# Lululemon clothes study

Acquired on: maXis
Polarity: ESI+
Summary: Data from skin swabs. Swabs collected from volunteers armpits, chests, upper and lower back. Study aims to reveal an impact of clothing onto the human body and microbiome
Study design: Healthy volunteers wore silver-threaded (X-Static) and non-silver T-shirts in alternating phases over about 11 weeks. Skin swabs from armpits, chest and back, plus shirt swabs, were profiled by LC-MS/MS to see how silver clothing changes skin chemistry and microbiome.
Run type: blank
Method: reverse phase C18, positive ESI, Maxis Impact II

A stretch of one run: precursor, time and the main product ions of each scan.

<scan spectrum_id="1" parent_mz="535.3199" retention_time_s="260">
<mz_values>95.0797 131.0359 132.1072 139.0797 159.0849 167.0902 191.0723 217.0844 230.0689 236.1376 257.1756 276.0654 285.1422 294.1540 306.0940 323.1806 337.1988 359.1404 383.2401 417.2206 475.2684 480.3368 484.1503 499.3324 515.2604 517.3244 533.3063 535.3234</mz_values>
<intensity_values>16 16 16 16 14 15 18 15 16 14 15 15 16 14 16 16 14 14 15 14 18 16 17 17 24 17 36 100</intensity_values>
</scan>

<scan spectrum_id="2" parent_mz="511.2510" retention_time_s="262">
<mz_values>123.0791 143.0602 154.0909 158.1091 165.0908 181.0495 208.0692 209.1180 229.2689 239.1275 258.1024 267.1515 283.1346 287.1227 314.1139 317.2042 349.2087 382.1607 415.6922 449.1298 457.2994 473.1922 475.3039 477.3340 480.2754 509.2318 509.3063 511.2505</mz_values>
<intensity_values>16 18 16 17 16 23 27 18 16 20 18 19 21 21 18 20 21 17 18 16 24 18 17 22 16 27 47 100</intensity_values>
</scan>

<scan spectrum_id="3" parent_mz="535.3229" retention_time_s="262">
<mz_values>125.0978 137.0951 143.1065 173.0921 175.1154 191.0667 239.0567 292.0740 298.2083 309.1167 313.1546 334.2156 362.2340 363.1935 378.1962 409.2251 417.2478 419.2281 452.3219 455.2115 464.1944 487.1782 515.2477 517.3544 521.3573 533.3047 533.3573 535.3208</mz_values>
<intensity_values>12 14 12 11 11 12 10 12 11 12 11 12 11 11 11 12 16 13 11 11 11 11 13 11 13 19 19 100</intensity_values>
</scan>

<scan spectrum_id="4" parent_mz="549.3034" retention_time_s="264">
<mz_values>109.0635 137.0601 139.1148 151.0751 163.1061 177.1239 221.1227 223.0993 245.1230 259.1657 260.1766 265.1469 266.1629 309.1710 327.1194 335.2001 359.1545 367.1131 393.2299 399.2713 431.2024 495.2580 503.1754 504.2838 527.0109 547.2891 547.3205 549.3011</mz_values>
<intensity_values>36 39 32 36 33 39 33 32 48 33 32 37 32 54 38 33 54 47 33 34 34 33 33 36 49 50 81 100</intensity_values>
</scan>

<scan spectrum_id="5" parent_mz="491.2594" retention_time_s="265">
<mz_values>97.0314 104.0735 119.0846 125.0979 127.0388 143.1081 147.0804 153.0901 165.0552 181.1221 187.0953 189.1136 191.0849 225.1209 227.1237 239.1832 241.1275 267.1616 275.2047 336.1978 347.1356 385.1920 429.2162 453.2405 471.2647 473.2819 489.2612 491.2637</mz_values>
<intensity_values>44 41 34 37 40 51 41 34 41 54 37 45 34 40 58 43 34 34 40 42 35 45 59 40 43 35 51 100</intensity_values>
</scan>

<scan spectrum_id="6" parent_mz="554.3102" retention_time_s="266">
<mz_values>105.0694 137.0510 183.1350 184.0709 195.1126 209.1107 211.1429 219.0637 221.1138 225.1298 227.1453 231.1398 238.0911 239.1124 242.1150 247.0920 293.1835 325.1080 337.1715 339.1160 343.1879 377.1787 423.1980 514.2568 535.2498 551.3105 552.3316 554.3093</mz_values>
<intensity_values>32 21 28 100 23 26 21 25 23 25 22 22 29 21 21 25 23 23 22 27 23 22 26 29 29 34 41 28</intensity_values>
</scan>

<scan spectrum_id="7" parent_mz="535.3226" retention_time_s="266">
<mz_values>107.0854 147.0851 165.0951 171.0989 183.0992 193.1231 200.0869 203.1408 209.1517 224.0881 225.1721 232.1730 233.0812 265.1385 291.1639 308.1251 331.1899 335.1703 345.1540 375.1584 377.2288 435.2732 501.2744 517.2892 517.3106 533.2701 533.3042 535.3208</mz_values>
<intensity_values>20 20 22 29 20 21 22 22 20 19 18 22 22 26 27 18 18 22 20 22 20 22 18 21 25 29 57 100</intensity_values>
</scan>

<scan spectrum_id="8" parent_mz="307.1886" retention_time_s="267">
<mz_values>95.0835 107.0834 113.0625 114.0621 125.0979 137.0555 147.0730 154.0836 160.9869 165.0909 169.1223 189.0818 189.1174 195.0791 195.1041 196.1040 219.0547 219.1756 229.1635 233.1481 239.1276 252.2145 261.1960 273.1316 289.1884 290.1408 291.1220 291.1929</mz_values>
<intensity_values>63 55 71 63 71 49 57 78 51 71 65 69 51 51 57 53 49 47 57 57 53 53 65 47 55 100 61 47</intensity_values>
</scan>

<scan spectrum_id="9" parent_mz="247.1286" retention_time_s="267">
<mz_values>115.9754 124.0862 133.0975 139.0770 173.0918 181.0385 195.0954 210.0932 228.8888 229.1208 231.0844 247.1296</mz_values>
<intensity_values>28 35 13 25 24 23 30 11 17 17 23 100</intensity_values>
</scan>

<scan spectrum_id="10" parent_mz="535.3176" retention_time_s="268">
<mz_values>93.0707 117.0782 125.0553 143.0672 151.0381 153.1207 193.0203 195.1009 215.0611 239.1302 246.1344 251.1619 267.1366 283.1476 292.2097 299.2266 314.1064 319.1595 357.2041 393.2096 395.1271 401.2309 435.2661 449.2346 502.7994 517.3491 533.3023 535.3171</mz_values>
<intensity_values>16 14 12 14 12 12 12 14 12 16 12 14 30 14 13 14 16 20 13 15 13 14 15 13 13 14 55 100</intensity_values>
</scan>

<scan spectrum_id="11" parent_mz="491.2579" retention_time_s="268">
<mz_values>95.0853 111.0806 135.1124 141.9712 145.1023 165.0880 167.0693 191.1342 222.0739 225.1651 227.1335 227.1627 245.1325 246.1219 251.1555 258.1372 267.1511 293.0853 363.1702 399.1314 438.2605 471.2700 471.3413 477.2549 489.1442 489.2485 489.2849 491.2627</mz_values>
<intensity_values>24 24 28 22 23 21 27 21 21 26 24 21 21 21 21 28 21 26 21 21 27 31 23 28 23 34 34 100</intensity_values>
</scan>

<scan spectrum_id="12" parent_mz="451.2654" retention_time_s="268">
<mz_values>97.0665 130.0504 132.0794 137.0413 161.1382 178.0951 193.1193 224.0936 231.0663 240.1568 243.0976 269.0750 282.1866 302.1861 303.2048 309.1075 333.2110 374.1131 381.1097 389.2351 393.2236 395.1588 399.2269 405.1521 433.2542 449.1798 449.2575 451.2604</mz_values>
<intensity_values>15 15 14 18 16 17 22 16 15 19 15 15 16 16 17 18 20 15 21 20 15 18 28 15 15 21 34 100</intensity_values>
</scan>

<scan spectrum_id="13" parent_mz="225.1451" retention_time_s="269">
<mz_values>93.0689 97.0686 98.1054 99.0544 105.0713 107.0833 109.0583 125.0956 127.0790 139.1124 159.9676 166.0748 167.0670 179.1040 181.1272 185.0533 206.0861 206.1107 207.1281 209.1104 209.1562 215.1082 225.1447</mz_values>
<intensity_values>21 16 13 16 22 20 19 25 27 22 17 24 24 20 23 16 24 23 9 16 30 30 100</intensity_values>
</scan>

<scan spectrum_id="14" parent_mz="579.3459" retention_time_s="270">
<mz_values>155.0689 159.0747 184.0685 211.1282 226.0987 229.1333 245.1360 261.1463 265.1469 283.0876 291.0946 293.1778 294.1401 335.2248 341.1797 349.2012 353.1811 362.1620 363.1702 377.2340 386.0989 478.2394 514.2156 526.3666 533.3297 577.2830 577.3311 579.3506</mz_values>
<intensity_values>19 19 28 20 22 23 20 35 23 34 24 28 22 20 33 29 20 22 20 20 22 19 25 20 19 36 100 69</intensity_values>
</scan>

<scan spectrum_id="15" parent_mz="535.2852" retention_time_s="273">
<mz_values>133.0954 136.1198 139.0677 181.0494 187.1423 190.1247 199.1329 209.1478 211.1310 219.1429 241.0498 265.1040 266.1060 269.2223 295.1108 307.0874 307.2549 333.1952 335.1815 336.1571 393.2258 397.2205 415.2288 429.2691 437.2539 477.2816 533.2747 533.3087</mz_values>
<intensity_values>18 21 18 18 23 18 19 18 21 20 18 100 29 21 18 18 18 18 34 18 20 25 32 18 18 25 41 77</intensity_values>
</scan>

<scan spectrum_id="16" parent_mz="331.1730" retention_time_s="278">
<mz_values>95.0932 113.0116 113.0589 114.0556 133.0656 137.0647 144.1102 149.0454 150.0512 157.0816 159.0671 163.1086 168.0542 171.0961 178.0581 215.1052 221.1522 223.1290 249.7156 254.1853 256.1449 262.1913 266.2180 281.1876 293.1674 296.2512 300.9622 313.1968</mz_values>
<intensity_values>17 13 100 17 13 15 14 13 17 12 13 13 14 14 22 16 18 18 21 16 16 15 16 17 17 19 14 16</intensity_values>
</scan>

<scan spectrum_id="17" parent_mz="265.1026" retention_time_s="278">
<mz_values>156.1147 177.1107 178.0714 193.0786 203.0668 205.1209 213.1266 224.1833 229.1181 231.1328 247.1261 247.1856 249.0898 249.1432 265.1036</mz_values>
<intensity_values>7 5 4 5 5 7 6 7 5 5 6 5 4 4 100</intensity_values>
</scan>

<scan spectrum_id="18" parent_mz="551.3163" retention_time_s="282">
<mz_values>85.0666 95.0507 101.0525 119.0760 123.1169 125.0802 127.0725 132.9832 151.0754 159.1227 164.0794 165.1270 189.1340 193.0735 205.0757 263.1299 290.1718 291.2413 300.1895 303.1560 316.1402 335.1773 367.1978 387.1804 391.1444 518.2844 549.3058 551.3240</mz_values>
<intensity_values>27 28 27 25 29 25 31 24 26 24 27 24 25 28 29 31 28 27 24 24 24 30 25 26 24 33 47 100</intensity_values>
</scan>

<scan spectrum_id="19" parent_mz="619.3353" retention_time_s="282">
<mz_values>125.0958 149.1333 155.1139 190.1146 197.1375 225.1133 227.1292 243.1761 243.9375 245.1289 253.1392 293.2159 294.1339 309.1284 319.1713 355.1948 371.2080 411.2265 413.2225 415.2283 475.2791 478.0025 583.3177 583.3585 584.3239 599.3506 603.3486 617.3646</mz_values>
<intensity_values>49 36 32 33 38 44 33 38 33 33 34 33 34 49 35 33 36 42 54 100 39 33 48 35 36 38 67 48</intensity_values>
</scan>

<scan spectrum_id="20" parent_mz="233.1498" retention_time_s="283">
<mz_values>150.0928 159.0798 180.0996 191.1053 197.1209 197.1484 201.1362 206.0662 206.0862 214.0523 217.1081 218.1419 228.1607 233.1523</mz_values>
<intensity_values>13 11 15 12 12 8 18 11 14 14 10 13 9 100</intensity_values>
</scan>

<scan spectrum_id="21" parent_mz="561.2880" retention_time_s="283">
<mz_values>97.0667 125.0979 149.0978 173.0959 177.1240 184.1388 211.0936 213.1146 227.1275 245.1330 265.1228 326.2110 347.2132 355.1772 361.0979 364.2229 371.1396 373.1871 388.2033 397.2219 398.2137 403.2087 415.2303 445.2262 517.2912 543.2743 545.3638 559.3038</mz_values>
<intensity_values>67 47 51 61 49 49 49 66 77 66 56 49 47 77 60 49 60 60 50 47 67 47 76 49 49 100 53 56</intensity_values>
</scan>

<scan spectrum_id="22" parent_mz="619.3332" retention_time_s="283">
<mz_values>111.0808 123.0814 151.0703 189.1124 201.1136 209.1191 213.1114 225.1085 227.1295 228.9857 229.1364 253.1471 254.9290 289.1748 301.1456 377.1993 379.2427 393.9649 397.2125 407.2537 413.2140 415.2376 431.2409 446.2184 514.7669 583.3122 617.3230 617.3605</mz_values>
<intensity_values>28 32 32 39 29 31 27 27 68 27 27 27 26 30 33 27 27 28 26 36 100 27 35 27 27 51 28 29</intensity_values>
</scan>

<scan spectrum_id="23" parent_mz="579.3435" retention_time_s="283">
<mz_values>105.0693 121.0988 167.0722 175.1076 186.0924 191.1026 201.1305 213.1196 213.1302 217.1225 221.1130 224.1715 227.1223 245.1423 260.1703 263.1323 265.1211 324.1927 345.2419 360.1903 383.1998 397.2391 525.2845 543.2770 561.4039 577.2778 577.3380 579.3359</mz_values>
<intensity_values>28 28 38 27 37 52 27 32 40 28 36 28 43 32 27 27 30 30 56 27 29 37 46 55 34 45 100 83</intensity_values>
</scan>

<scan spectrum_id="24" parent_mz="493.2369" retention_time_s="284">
<mz_values>155.0736 167.1207 173.1310 181.0491 183.1210 223.1316 227.0545 247.0881 249.0642 251.1176 251.2154 267.1176 283.1575 289.1911 295.1873 305.1740 314.1450 331.1964 378.1102 393.2568 396.2798 415.0704 439.2448 441.2744 457.2474 475.3175 491.2886 493.2384</mz_values>
<intensity_values>9 7 8 7 10 9 8 7 9 8 8 7 8 7 14 8 13 7 8 8 7 9 8 7 8 8 12 100</intensity_values>
</scan>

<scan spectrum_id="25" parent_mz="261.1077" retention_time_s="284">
<mz_values>113.0579 114.0618 149.0549 149.0938 165.1263 184.0708 189.0895 191.0333 193.0755 197.2374 209.1446 211.0960 225.1829 242.1359 243.1192 244.1481 245.0825 250.1182 251.1207 255.0524 261.1090</mz_values>
<intensity_values>37 11 12 13 14 19 17 19 17 5 10 16 8 7 17 12 12 16 17 7 100</intensity_values>
</scan>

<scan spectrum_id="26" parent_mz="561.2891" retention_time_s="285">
<mz_values>95.0860 127.1102 129.0552 156.1318 171.0973 173.1172 213.1058 214.1188 227.1270 227.1566 245.1353 263.1817 291.1892 355.1781 363.2177 371.2180 373.1840 388.1906 397.2221 398.2265 415.2298 416.2397 447.2318 525.2717 541.2266 543.2792 544.2515 559.3183</mz_values>
<intensity_values>58 45 51 38 52 36 52 37 100 41 67 53 43 44 62 48 59 37 80 64 65 59 49 38 38 94 43 80</intensity_values>
</scan>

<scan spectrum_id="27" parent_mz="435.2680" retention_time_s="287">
<mz_values>93.0690 119.0846 127.0432 139.1126 165.0987 167.1083 180.1130 180.1371 189.1000 197.1261 197.1513 210.0793 217.0845 225.1089 227.1261 231.1395 231.1698 233.1117 234.1039 245.1425 261.1479 267.1583 335.1887 415.2347 417.2260 433.2070 433.2553 435.2722</mz_values>
<intensity_values>10 10 16 11 14 13 14 14 10 10 10 10 10 10 13 11 13 11 10 11 12 12 11 29 11 11 36 100</intensity_values>
</scan>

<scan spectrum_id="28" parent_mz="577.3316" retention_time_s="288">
<mz_values>93.0709 111.1144 155.1088 175.1129 189.1613 205.1583 243.1262 263.1922 265.1212 277.1717 289.1547 335.1793 341.1028 368.1559 399.2041 413.2218 419.2326 435.1570 438.2700 463.2645 512.2490 542.3111 544.3237 557.3630 574.2950 575.3113 577.3308 577.3377</mz_values>
<intensity_values>37 44 40 38 44 41 46 42 45 40 37 38 40 38 41 48 41 44 41 53 43 42 41 56 41 82 100 82</intensity_values>
</scan>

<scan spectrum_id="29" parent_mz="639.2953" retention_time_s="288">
<mz_values>95.0545 101.0705 149.0966 151.1120 161.0981 168.0544 173.0923 181.0497 189.1286 211.1313 227.1242 290.1410 306.1742 309.1748 354.6785 355.2113 367.1822 379.1421 396.1858 417.2654 455.2198 501.3059 507.2806 575.3386 579.3198 637.3430 637.3812 639.2984</mz_values>
<intensity_values>15 15 14 24 14 15 16 19 16 19 22 18 19 15 22 21 16 18 16 16 15 15 15 15 20 25 56 100</intensity_values>
</scan>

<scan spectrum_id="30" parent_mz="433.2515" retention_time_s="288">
<mz_values>121.1034 125.0954 154.1234 175.0236 189.1095 191.0699 200.1520 202.1546 203.1099 209.1195 221.1528 245.1584 249.1501 251.1944 257.0738 281.1215 283.1754 288.2008 289.1245 349.1945 363.1943 377.2256 397.1461 414.2084 415.2402 416.2308 431.2432 433.2529</mz_values>
<intensity_values>27 29 32 23 23 26 25 24 23 29 25 23 25 25 30 27 25 34 23 23 30 34 24 23 46 23 57 100</intensity_values>
</scan>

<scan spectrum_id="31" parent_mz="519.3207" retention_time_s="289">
<mz_values>137.1117 153.0907 161.0251 165.0937 223.0998 233.1150 237.1489 241.1432 246.0791 265.0980 267.1098 269.1049 270.1441 275.1269 277.1223 317.1691 350.2150 351.1734 403.2054 424.2553 443.3171 467.3243 500.3118 501.3304 503.3503 517.2792 517.3206 519.3272</mz_values>
<intensity_values>12 12 12 12 12 12 15 13 12 13 14 14 17 14 19 12 12 12 14 12 12 24 17 13 13 32 41 100</intensity_values>
</scan>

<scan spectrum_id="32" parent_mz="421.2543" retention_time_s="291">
<mz_values>95.0874 109.0647 121.1032 123.0858 201.1475 212.1163 213.1414 215.1259 231.1576 237.1363 243.0795 265.1017 278.1871 291.1560 304.1876 306.1811 316.0902 327.6551 331.2227 333.1682 334.1576 355.1399 367.1859 368.2246 387.1867 405.2268 419.2330 421.2584</mz_values>
<intensity_values>27 20 24 24 22 21 19 21 21 33 18 21 23 25 18 18 21 23 20 21 21 28 20 18 21 21 42 100</intensity_values>
</scan>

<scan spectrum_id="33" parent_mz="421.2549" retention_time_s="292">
<mz_values>95.0874 155.1087 169.0704 175.1155 187.0962 193.1203 194.1262 199.1387 201.1503 203.0301 211.1312 217.0726 217.1137 236.0947 245.1330 257.2267 258.1345 305.1712 349.6853 363.2392 403.3887 405.2379 418.7391 419.1888 419.2420 419.2703 419.3506 421.2568</mz_values>
<intensity_values>14 20 21 14 14 16 13 19 22 18 13 14 16 19 17 19 22 16 19 14 16 16 17 14 14 18 18 100</intensity_values>
</scan>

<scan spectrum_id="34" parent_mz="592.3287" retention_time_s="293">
<mz_values>111.0810 137.0604 186.0546 189.1131 199.0322 213.1074 227.1288 245.1415 277.1944 351.2255 357.1873 365.1909 369.1868 384.2080 387.2002 397.2270 415.2334 417.2285 437.2687 477.2565 539.2858 540.2852 541.3630 557.2986 558.2982 566.1569 574.2696 575.3087</mz_values>
<intensity_values>28 29 37 53 31 37 100 44 32 30 33 33 36 33 65 46 43 33 41 29 69 49 30 75 60 28 29 43</intensity_values>
</scan>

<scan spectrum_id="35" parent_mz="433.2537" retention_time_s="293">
<mz_values>93.0691 123.0329 125.0646 137.0977 167.0878 169.0966 173.1265 175.0735 189.1094 215.1495 229.1126 229.1548 231.1367 233.1575 259.0925 280.0239 290.1514 291.1359 296.1490 297.1505 305.1925 353.1801 353.2138 386.2014 413.6653 417.2791 431.2376 433.2540</mz_values>
<intensity_values>23 19 18 21 18 16 27 23 19 22 17 17 27 18 18 18 18 16 20 24 17 18 21 24 27 18 29 100</intensity_values>
</scan>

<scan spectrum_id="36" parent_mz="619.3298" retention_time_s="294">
<mz_values>127.0793 153.0867 157.0694 161.1134 171.1069 184.0742 195.1099 197.1273 281.0546 297.1368 309.0700 309.1288 309.1663 323.2186 333.1612 343.1859 359.2057 398.2182 404.2082 411.2709 415.1612 447.2587 503.2829 603.3174 617.3243 617.4074 617.4445 617.8157</mz_values>
<intensity_values>55 64 62 57 55 68 66 55 62 59 57 84 77 61 59 62 57 55 64 64 57 57 84 59 100 61 59 61</intensity_values>
</scan>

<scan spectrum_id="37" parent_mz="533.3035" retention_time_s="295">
<mz_values>83.0473 127.1106 135.0880 139.0797 173.0975 175.1103 183.0784 211.0995 211.1313 231.1667 249.1027 295.1489 303.1709 305.1749 311.1318 325.1797 335.1940 357.1356 360.2283 391.2189 407.1776 441.2016 459.2719 497.3043 513.3287 517.3173 531.3010 533.3058</mz_values>
<intensity_values>25 24 24 22 22 22 24 23 23 24 36 29 24 25 24 22 22 22 22 39 27 22 24 22 22 42 33 100</intensity_values>
</scan>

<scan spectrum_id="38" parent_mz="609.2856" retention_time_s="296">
<mz_values>95.0407 97.0666 224.1028 226.0508 229.0277 236.1006 239.0997 245.1172 245.1445 246.1472 274.1592 313.1228 365.1506 379.2231 381.2205 387.2239 393.2258 400.2413 435.1924 437.2111 566.3500 575.2375 589.3768 594.3219 606.2760 607.2490 607.3445 609.2872</mz_values>
<intensity_values>17 23 25 17 19 22 18 21 21 23 22 17 18 27 22 27 26 21 17 19 20 18 19 18 21 20 39 100</intensity_values>
</scan>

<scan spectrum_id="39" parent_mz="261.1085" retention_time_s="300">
<mz_values>113.0585 114.0621 130.9994 163.0782 165.0909 175.0391 185.1319 201.0797 203.0755 209.0529 223.1083 225.1446 227.1601 228.0675 242.1799 261.1063</mz_values>
<intensity_values>54 25 26 17 27 28 26 10 23 29 37 17 16 22 22 100</intensity_values>
</scan>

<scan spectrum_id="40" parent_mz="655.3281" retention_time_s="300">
<mz_values>107.0834 125.0857 161.1284 175.1039 184.0767 189.1234 194.1234 200.1066 202.0976 209.1537 210.1341 211.0957 214.1309 239.1430 292.1660 324.1282 327.2045 335.2141 365.2133 383.2478 384.1762 384.2387 467.2169 470.2383 475.1091 609.3173 653.3478 655.3314</mz_values>
<intensity_values>24 16 13 13 23 18 14 16 18 13 15 38 15 13 15 13 14 18 17 17 14 13 26 14 19 18 18 100</intensity_values>
</scan>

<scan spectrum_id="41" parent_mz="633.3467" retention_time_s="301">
<mz_values>83.0510 107.0815 115.0748 152.1175 154.0938 227.1269 245.1397 277.1721 279.0851 285.1897 299.1933 321.1384 335.1673 375.1900 385.2193 415.2338 445.2482 465.2216 471.2563 535.1260 569.3387 577.3411 595.3446 612.2993 613.2886 613.3244 615.3303 631.3452</mz_values>
<intensity_values>32 27 28 34 29 53 100 30 28 38 37 32 28 28 30 36 42 30 40 30 55 28 35 30 34 45 64 48</intensity_values>
</scan>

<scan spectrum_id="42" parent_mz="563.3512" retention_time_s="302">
<mz_values>101.0606 155.1015 156.1076 159.1127 199.1321 203.1060 215.1379 217.1417 227.1302 228.1403 252.1137 261.1160 284.1078 285.2122 295.1850 325.3346 329.1460 359.2477 360.2552 387.2367 445.2378 509.8502 529.3378 547.3489 548.3417 560.3322 561.3334 563.3592</mz_values>
<intensity_values>28 26 34 25 26 25 26 53 35 27 25 26 34 26 34 29 31 31 26 99 26 27 44 44 26 40 95 100</intensity_values>
</scan>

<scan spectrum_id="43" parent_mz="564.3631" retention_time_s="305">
<mz_values>113.0668 127.0747 129.0873 143.0985 147.1166 151.0753 179.1469 195.0570 197.1178 222.1636 255.1423 287.1670 357.2523 359.2501 363.2054 367.2205 403.2411 423.1604 423.2341 455.2369 462.2554 529.3642 546.3553 547.3249 548.2422 555.3152 561.3376 562.7925</mz_values>
<intensity_values>41 42 45 47 45 55 44 47 44 41 40 49 44 62 45 44 47 53 49 44 41 53 44 47 47 62 100 56</intensity_values>
</scan>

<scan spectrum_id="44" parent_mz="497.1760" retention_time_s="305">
<mz_values>107.0875 111.0797 129.0464 139.1171 147.1188 157.0966 159.1174 181.0441 199.1414 207.1395 225.1206 225.1624 227.1000 234.1555 237.1177 277.0720 278.0635 285.0781 285.1218 324.1961 327.2476 359.2005 451.2002 462.2784 478.3134 491.2083 495.2643 497.1760</mz_values>
<intensity_values>18 19 23 17 20 17 18 17 22 17 19 17 17 23 17 28 17 19 17 17 22 24 19 18 17 20 26 100</intensity_values>
</scan>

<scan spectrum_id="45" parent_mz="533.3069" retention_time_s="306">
<mz_values>95.0854 97.0686 129.0984 162.0878 168.1085 189.0871 207.0965 227.1271 231.1241 245.1255 249.0804 267.1440 270.1675 273.1183 295.1312 323.1285 327.2548 353.1196 357.2443 358.2123 363.1669 439.2915 477.2773 497.2847 517.2819 531.2565 531.2965 533.3046</mz_values>
<intensity_values>23 20 24 27 19 19 22 25 21 21 20 18 22 22 20 22 23 24 22 25 20 20 31 21 23 28 56 100</intensity_values>
</scan>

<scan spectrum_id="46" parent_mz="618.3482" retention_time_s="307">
<mz_values>91.0606 97.0999 101.0563 119.0561 123.0812 185.0206 185.1154 189.0623 199.1441 200.0782 227.1262 241.1071 243.2065 271.1732 298.1771 301.1798 379.2422 417.2108 431.1926 520.2979 541.3292 581.3187 583.3134 601.3219 603.3336 615.3084 616.3345 618.3541</mz_values>
<intensity_values>61 55 58 56 48 56 52 59 58 58 50 52 56 50 55 55 75 50 67 53 61 52 100 52 64 70 69 56</intensity_values>
</scan>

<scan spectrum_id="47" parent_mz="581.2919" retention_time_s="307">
<mz_values>107.0503 127.0744 143.1077 165.0932 183.1013 188.9939 211.1020 229.0879 229.1240 241.0281 251.1305 253.1152 264.1100 265.1402 286.1683 305.1639 321.1481 337.2159 353.1935 436.2398 448.7708 563.3271 575.0701 578.3497 579.2678 579.3053 579.3504 581.2901</mz_values>
<intensity_values>28 40 26 37 26 27 33 29 28 29 32 30 26 57 31 44 53 28 31 33 30 39 30 45 47 41 34 100</intensity_values>
</scan>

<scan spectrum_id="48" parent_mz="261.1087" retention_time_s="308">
<mz_values>99.0801 123.0790 139.1147 149.0891 189.1171 205.0524 224.2070 227.1689 231.9997 243.1568 244.0893 244.1733 245.1888 261.1105</mz_values>
<intensity_values>16 19 19 14 18 10 11 18 11 11 21 18 13 100</intensity_values>
</scan>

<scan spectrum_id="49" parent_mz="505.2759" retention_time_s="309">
<mz_values>109.0629 135.0832 141.0901 149.1427 157.0692 169.1222 181.0816 187.1015 193.0815 197.1147 201.0796 231.0908 245.1516 263.1919 299.2891 303.1948 317.1691 318.1785 319.1758 378.6533 417.1836 485.2328 487.3847 489.3581 503.2958 503.3315 503.3728 505.2794</mz_values>
<intensity_values>35 16 17 21 16 20 19 16 16 19 16 18 30 18 16 30 75 37 21 17 19 18 19 24 34 29 19 100</intensity_values>
</scan>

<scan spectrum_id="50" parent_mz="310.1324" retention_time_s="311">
<mz_values>95.0856 105.0715 109.1064 137.0767 141.0478 151.1125 155.1040 165.0937 181.0177 181.1249 190.0911 191.1442 193.1245 203.1411 209.0630 221.1201 222.1133 225.1121 263.1182 263.2036 269.1315 277.1820 291.0942 291.1918 292.1631 293.2049 300.2758 310.1318</mz_values>
<intensity_values>26 22 19 21 22 23 25 21 18 24 27 22 19 28 31 21 24 19 24 19 24 25 24 32 24 40 27 100</intensity_values>
</scan>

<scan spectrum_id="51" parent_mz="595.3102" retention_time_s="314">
<mz_values>143.1078 154.1008 205.1238 211.0975 217.0941 229.1483 247.1574 273.1314 295.1211 301.2664 321.1376 321.1732 349.1677 349.2235 421.1779 423.2294 427.2416 437.2089 451.2170 466.2604 492.2416 496.1685 557.3361 577.3709 581.2908 593.3053 593.3237 595.3108</mz_values>
<intensity_values>32 20 19 17 17 26 20 20 19 17 20 19 17 19 18 18 18 25 18 19 17 23 19 18 20 60 55 100</intensity_values>
</scan>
